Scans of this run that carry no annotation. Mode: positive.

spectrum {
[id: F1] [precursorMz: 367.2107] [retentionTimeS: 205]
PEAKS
91.0572 (12%)
93.0635 (17%)
141.0957 (12%)
147.0643 (13%)
147.1150 (11%)
154.0993 (11%)
167.1092 (15%)
181.0828 (12%)
183.0983 (11%)
197.1356 (12%)
198.0706 (12%)
201.0950 (14%)
245.0751 (11%)
251.1248 (72%)
284.1356 (11%)
288.1375 (12%)
293.1360 (12%)
309.1659 (12%)
349.2090 (22%)
365.1331 (22%)
365.1936 (63%)
367.2110 (100%)
}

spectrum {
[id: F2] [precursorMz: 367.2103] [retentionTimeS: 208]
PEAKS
122.0524 (21%)
122.0700 (20%)
143.1064 (20%)
154.1191 (20%)
163.1097 (24%)
174.0325 (20%)
179.0972 (25%)
185.0111 (20%)
197.1244 (21%)
209.0743 (20%)
223.1156 (20%)
235.0995 (22%)
249.1133 (22%)
253.1623 (22%)
255.1816 (20%)
270.1266 (27%)
293.1384 (26%)
309.1621 (22%)
320.2406 (25%)
349.0987 (20%)
365.1950 (100%)
367.2093 (65%)
}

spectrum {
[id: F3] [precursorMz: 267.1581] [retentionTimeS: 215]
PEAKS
85.0647 (11%)
95.0527 (16%)
111.1190 (11%)
123.0907 (13%)
123.1150 (12%)
129.0584 (18%)
143.1039 (16%)
151.1151 (14%)
161.0508 (11%)
169.0480 (11%)
169.0868 (13%)
184.0722 (11%)
192.1041 (16%)
206.1928 (13%)
208.1048 (14%)
229.0711 (13%)
231.1430 (16%)
231.1511 (13%)
233.1217 (15%)
249.1499 (14%)
251.1215 (11%)
267.1562 (100%)
}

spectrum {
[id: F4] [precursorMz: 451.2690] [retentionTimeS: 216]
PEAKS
99.0448 (17%)
102.0923 (19%)
119.0915 (18%)
139.1155 (17%)
155.1045 (20%)
165.1352 (18%)
173.0904 (19%)
233.0788 (20%)
237.1434 (17%)
241.0990 (23%)
247.0773 (19%)
258.0845 (20%)
265.1417 (19%)
274.1177 (18%)
307.1691 (19%)
345.0988 (22%)
362.1367 (18%)
362.1936 (18%)
434.2445 (22%)
436.2738 (20%)
449.2418 (23%)
451.2693 (100%)
}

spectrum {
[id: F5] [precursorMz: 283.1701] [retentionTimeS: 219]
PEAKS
107.0493 (100%)
107.0849 (12%)
108.0572 (12%)
109.1087 (15%)
125.0806 (14%)
133.0571 (11%)
165.0891 (13%)
171.1205 (17%)
173.0904 (11%)
175.1084 (14%)
189.1267 (34%)
190.1384 (13%)
197.0515 (12%)
203.1474 (11%)
205.1021 (14%)
212.0778 (11%)
222.1080 (14%)
248.2494 (13%)
264.1276 (15%)
267.0908 (15%)
267.1572 (13%)
281.1922 (14%)
}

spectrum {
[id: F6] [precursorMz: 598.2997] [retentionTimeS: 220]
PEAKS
119.0830 (7%)
153.0948 (6%)
161.1041 (7%)
171.1025 (7%)
184.0738 (100%)
185.0662 (6%)
186.0528 (7%)
192.1182 (6%)
208.1481 (6%)
211.1151 (8%)
221.1448 (7%)
279.1725 (6%)
284.1255 (6%)
289.0778 (6%)
293.0975 (7%)
339.2750 (6%)
365.1981 (6%)
375.1561 (7%)
382.2286 (6%)
483.2802 (6%)
596.3279 (10%)
598.3033 (50%)
}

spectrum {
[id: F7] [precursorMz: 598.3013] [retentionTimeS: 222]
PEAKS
138.0603 (24%)
163.0763 (32%)
164.1232 (24%)
166.0935 (23%)
173.1321 (25%)
184.0747 (100%)
211.0943 (24%)
219.1085 (26%)
223.1269 (24%)
272.1590 (28%)
309.1068 (27%)
317.1740 (37%)
341.0703 (25%)
373.1406 (25%)
383.2251 (23%)
434.2190 (24%)
437.1954 (23%)
485.2994 (23%)
579.2900 (44%)
593.5753 (25%)
595.3349 (41%)
598.2997 (83%)
}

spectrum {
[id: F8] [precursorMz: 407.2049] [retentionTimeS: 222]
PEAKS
94.0649 (17%)
109.0566 (13%)
111.0496 (16%)
125.0993 (18%)
126.1003 (21%)
173.0561 (16%)
173.1243 (16%)
199.0888 (24%)
205.1161 (14%)
211.1845 (14%)
218.1533 (15%)
251.1255 (47%)
268.0515 (13%)
274.1932 (19%)
289.1384 (13%)
292.1702 (14%)
292.6810 (14%)
350.1629 (19%)
373.2368 (14%)
405.1930 (18%)
405.2449 (18%)
407.2060 (100%)
}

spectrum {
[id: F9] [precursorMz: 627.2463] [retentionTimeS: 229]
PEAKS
121.0623 (14%)
127.1136 (14%)
147.1272 (15%)
163.0770 (18%)
167.0755 (41%)
181.0669 (18%)
191.0727 (50%)
209.0822 (100%)
209.1263 (16%)
233.0808 (15%)
260.0916 (21%)
263.0878 (23%)
279.0995 (14%)
303.1135 (20%)
341.1008 (16%)
359.1875 (16%)
385.1173 (18%)
417.1538 (21%)
546.1894 (15%)
570.1694 (17%)
573.3312 (17%)
590.2728 (15%)
}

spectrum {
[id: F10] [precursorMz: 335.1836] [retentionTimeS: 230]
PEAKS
97.0671 (12%)
121.1038 (11%)
130.0400 (10%)
137.0587 (10%)
165.0919 (12%)
167.1067 (12%)
177.0907 (11%)
182.9879 (11%)
222.2805 (10%)
223.0888 (9%)
238.1476 (12%)
243.0591 (11%)
251.1322 (10%)
269.2109 (12%)
277.1236 (9%)
279.1526 (12%)
285.0730 (11%)
299.1782 (11%)
306.1546 (14%)
317.1796 (9%)
333.1665 (10%)
335.1822 (100%)
}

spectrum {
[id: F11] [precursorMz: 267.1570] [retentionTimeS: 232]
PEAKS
135.0816 (38%)
135.1163 (22%)
156.0757 (24%)
161.1317 (23%)
169.0920 (25%)
180.1031 (21%)
185.1165 (21%)
187.0998 (27%)
188.1527 (24%)
191.1062 (23%)
195.1384 (33%)
203.0792 (23%)
207.1359 (46%)
231.0949 (25%)
231.1494 (33%)
233.1916 (24%)
236.1416 (25%)
245.1122 (22%)
248.1270 (20%)
249.1448 (21%)
258.1035 (33%)
267.1550 (100%)
}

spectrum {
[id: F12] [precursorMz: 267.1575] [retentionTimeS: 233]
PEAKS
95.0526 (14%)
109.0940 (14%)
112.0466 (12%)
117.1047 (13%)
119.0871 (16%)
128.1211 (16%)
148.1236 (11%)
151.1094 (17%)
154.1163 (16%)
193.1183 (16%)
204.1760 (17%)
207.1433 (12%)
208.0916 (18%)
233.1519 (14%)
236.0588 (23%)
248.1715 (20%)
249.1128 (12%)
249.1411 (15%)
249.1735 (11%)
251.1285 (12%)
263.0863 (12%)
267.1539 (100%)
}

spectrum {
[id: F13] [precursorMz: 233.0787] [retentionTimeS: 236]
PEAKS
101.0526 (26%)
121.1079 (17%)
138.1002 (23%)
145.0975 (23%)
147.1243 (23%)
151.0097 (26%)
197.1128 (22%)
199.1338 (24%)
207.0516 (21%)
217.1424 (19%)
223.1329 (7%)
233.0782 (100%)
}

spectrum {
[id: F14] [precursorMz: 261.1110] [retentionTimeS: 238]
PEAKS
107.0856 (8%)
109.0648 (5%)
143.1108 (7%)
147.1170 (6%)
153.0919 (7%)
157.0049 (8%)
183.1517 (5%)
184.0745 (5%)
189.1700 (5%)
201.1038 (10%)
209.1572 (6%)
216.1002 (8%)
220.1472 (6%)
225.1333 (10%)
227.1759 (7%)
228.1734 (6%)
239.0820 (8%)
242.1588 (5%)
243.1515 (6%)
243.1794 (7%)
255.0981 (6%)
261.1106 (100%)
}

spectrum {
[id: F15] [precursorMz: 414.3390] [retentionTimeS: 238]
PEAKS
86.0981 (7%)
110.0633 (8%)
125.0960 (8%)
149.0596 (16%)
166.1191 (7%)
167.1062 (7%)
181.0555 (8%)
189.1042 (7%)
195.0916 (7%)
205.0361 (6%)
209.0727 (8%)
223.0643 (9%)
225.1273 (7%)
237.1369 (6%)
261.1129 (6%)
267.1587 (7%)
272.1852 (7%)
301.2499 (7%)
361.0492 (7%)
381.2664 (7%)
397.1855 (9%)
414.3362 (100%)
}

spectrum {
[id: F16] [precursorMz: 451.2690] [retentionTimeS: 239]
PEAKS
111.0810 (18%)
116.0746 (17%)
145.1046 (18%)
171.0864 (18%)
181.0823 (24%)
217.1348 (18%)
223.0956 (27%)
251.1662 (19%)
256.2126 (23%)
333.1630 (25%)
335.0870 (19%)
337.1315 (18%)
347.7186 (18%)
371.2424 (19%)
394.1235 (26%)
397.2331 (18%)
406.2901 (19%)
434.1441 (24%)
435.2278 (20%)
449.2119 (35%)
449.2540 (62%)
451.2630 (100%)
}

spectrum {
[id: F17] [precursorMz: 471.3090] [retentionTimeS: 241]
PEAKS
83.0488 (9%)
105.0346 (7%)
152.1176 (7%)
155.1090 (7%)
162.0756 (12%)
168.1528 (7%)
177.0953 (7%)
185.1432 (7%)
188.0758 (9%)
189.1178 (7%)
202.1054 (8%)
209.1225 (8%)
221.1321 (7%)
233.0771 (18%)
239.1219 (7%)
245.1348 (7%)
261.1101 (100%)
262.1098 (26%)
324.2243 (12%)
371.2135 (22%)
386.1853 (9%)
471.3074 (26%)
}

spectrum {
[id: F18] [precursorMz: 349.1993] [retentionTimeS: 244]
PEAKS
95.0858 (26%)
125.0986 (18%)
136.0441 (36%)
137.0867 (27%)
163.0843 (18%)
183.1049 (22%)
187.1328 (21%)
198.1843 (17%)
199.1146 (20%)
202.1328 (23%)
238.0984 (21%)
239.1259 (19%)
257.1610 (19%)
275.1530 (18%)
279.1626 (19%)
295.2289 (20%)
331.1879 (18%)
333.2121 (29%)
347.1797 (38%)
347.2520 (22%)
347.6677 (19%)
349.1959 (100%)
}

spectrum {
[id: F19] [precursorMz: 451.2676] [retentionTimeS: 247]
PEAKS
111.0814 (22%)
157.0678 (30%)
173.0986 (23%)
197.0127 (22%)
209.1579 (28%)
213.0612 (29%)
213.1078 (26%)
221.1627 (22%)
232.1380 (23%)
235.1668 (25%)
237.0580 (22%)
239.0367 (28%)
265.0902 (27%)
290.0847 (25%)
303.1619 (22%)
325.1740 (25%)
335.1882 (23%)
349.1733 (22%)
413.2062 (35%)
414.2162 (24%)
449.2477 (61%)
451.2660 (100%)
}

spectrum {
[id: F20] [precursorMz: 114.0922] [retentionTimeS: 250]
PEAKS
96.0867 (14%)
114.0916 (100%)
}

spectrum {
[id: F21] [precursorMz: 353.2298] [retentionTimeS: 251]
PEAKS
90.9868 (8%)
97.0649 (8%)
107.0878 (10%)
151.1126 (8%)
161.1367 (6%)
178.1255 (8%)
185.1355 (9%)
187.1106 (7%)
192.1372 (8%)
194.1271 (11%)
227.1371 (8%)
281.1688 (10%)
285.1869 (10%)
295.1839 (7%)
305.0923 (13%)
312.1100 (8%)
319.1861 (8%)
335.2333 (7%)
339.1808 (8%)
351.2148 (21%)
351.2470 (12%)
353.2281 (100%)
}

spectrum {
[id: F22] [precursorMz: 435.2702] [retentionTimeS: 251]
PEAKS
123.0443 (16%)
139.0708 (13%)
165.1275 (14%)
174.1294 (13%)
176.0636 (13%)
189.1346 (15%)
193.1239 (13%)
202.0872 (15%)
207.1320 (15%)
210.0830 (13%)
216.1152 (14%)
233.0791 (19%)
261.1616 (16%)
267.1535 (15%)
273.1852 (15%)
277.1647 (14%)
291.1951 (14%)
311.1889 (15%)
399.2406 (17%)
417.2614 (23%)
433.2537 (16%)
435.2740 (100%)
}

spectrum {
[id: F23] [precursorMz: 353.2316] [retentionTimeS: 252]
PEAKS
110.9842 (14%)
123.1168 (18%)
175.1233 (19%)
179.1496 (15%)
190.1129 (24%)
195.0653 (14%)
209.0761 (18%)
213.1298 (19%)
213.1618 (13%)
227.1633 (14%)
265.1438 (13%)
273.1151 (14%)
277.2147 (18%)
300.2063 (16%)
303.1082 (15%)
307.1539 (14%)
313.1017 (18%)
323.0927 (18%)
334.3758 (16%)
335.1883 (16%)
351.2129 (48%)
353.2279 (100%)
}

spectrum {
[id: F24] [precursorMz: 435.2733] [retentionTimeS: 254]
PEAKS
93.0709 (15%)
95.0496 (14%)
137.0932 (17%)
139.0495 (15%)
179.0700 (16%)
181.0849 (15%)
202.1025 (30%)
228.1222 (16%)
233.0826 (15%)
238.1192 (18%)
251.1219 (15%)
261.0260 (17%)
287.1605 (17%)
290.1074 (17%)
295.1492 (17%)
324.2398 (17%)
327.7095 (19%)
371.3114 (17%)
417.2643 (18%)
433.2202 (29%)
433.2555 (21%)
435.2692 (100%)
}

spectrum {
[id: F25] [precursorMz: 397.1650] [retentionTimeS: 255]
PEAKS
105.0714 (23%)
107.0862 (23%)
109.0627 (22%)
139.0612 (26%)
175.0384 (72%)
177.1298 (22%)
181.0528 (22%)
191.0701 (22%)
206.0496 (21%)
209.1197 (23%)
219.1731 (21%)
239.0388 (22%)
245.1160 (100%)
246.1267 (25%)
250.1540 (28%)
302.0972 (22%)
310.1949 (24%)
377.2175 (22%)
379.2508 (26%)
381.2352 (24%)
395.2061 (39%)
395.2866 (33%)
}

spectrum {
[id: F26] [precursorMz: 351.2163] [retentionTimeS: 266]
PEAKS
110.0759 (10%)
127.0727 (9%)
155.0919 (11%)
167.1037 (9%)
169.1125 (8%)
171.1029 (8%)
189.1235 (8%)
190.0970 (9%)
203.1358 (10%)
205.0220 (8%)
219.1733 (12%)
221.1531 (8%)
230.1179 (11%)
258.1353 (9%)
277.1458 (9%)
277.2668 (9%)
297.2469 (10%)
315.1992 (10%)
334.1691 (9%)
349.1620 (12%)
349.2062 (14%)
351.2117 (100%)
}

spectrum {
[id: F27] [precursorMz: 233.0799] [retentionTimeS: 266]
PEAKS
158.0597 (50%)
170.0902 (100%)
177.0849 (69%)
229.0768 (72%)
}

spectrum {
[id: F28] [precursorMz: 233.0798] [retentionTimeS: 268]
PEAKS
109.1023 (22%)
187.0942 (23%)
192.0708 (23%)
213.0723 (23%)
233.0785 (100%)
}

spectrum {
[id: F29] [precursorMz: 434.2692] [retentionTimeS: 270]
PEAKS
123.0399 (60%)
131.0866 (71%)
189.1210 (53%)
227.1333 (91%)
233.0805 (52%)
237.2200 (100%)
267.1559 (53%)
295.1942 (53%)
306.1437 (60%)
310.0938 (53%)
313.2087 (50%)
333.3000 (60%)
367.1487 (48%)
371.7651 (59%)
383.2527 (48%)
389.1977 (52%)
392.1853 (57%)
397.2298 (62%)
412.4798 (60%)
417.2687 (67%)
424.1653 (62%)
427.1729 (59%)
}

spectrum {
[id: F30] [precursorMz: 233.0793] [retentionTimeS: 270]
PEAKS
155.1069 (19%)
167.0369 (10%)
175.1005 (22%)
187.2197 (10%)
201.0665 (13%)
215.0158 (11%)
215.1239 (13%)
222.9012 (24%)
233.0792 (100%)
}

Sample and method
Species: Homo sapiens
Mass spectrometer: maXis
Method: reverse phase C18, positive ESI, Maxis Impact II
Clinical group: healthy
Material: skin swab, upper back
Time: Week 11
Data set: Lululemon clothes study
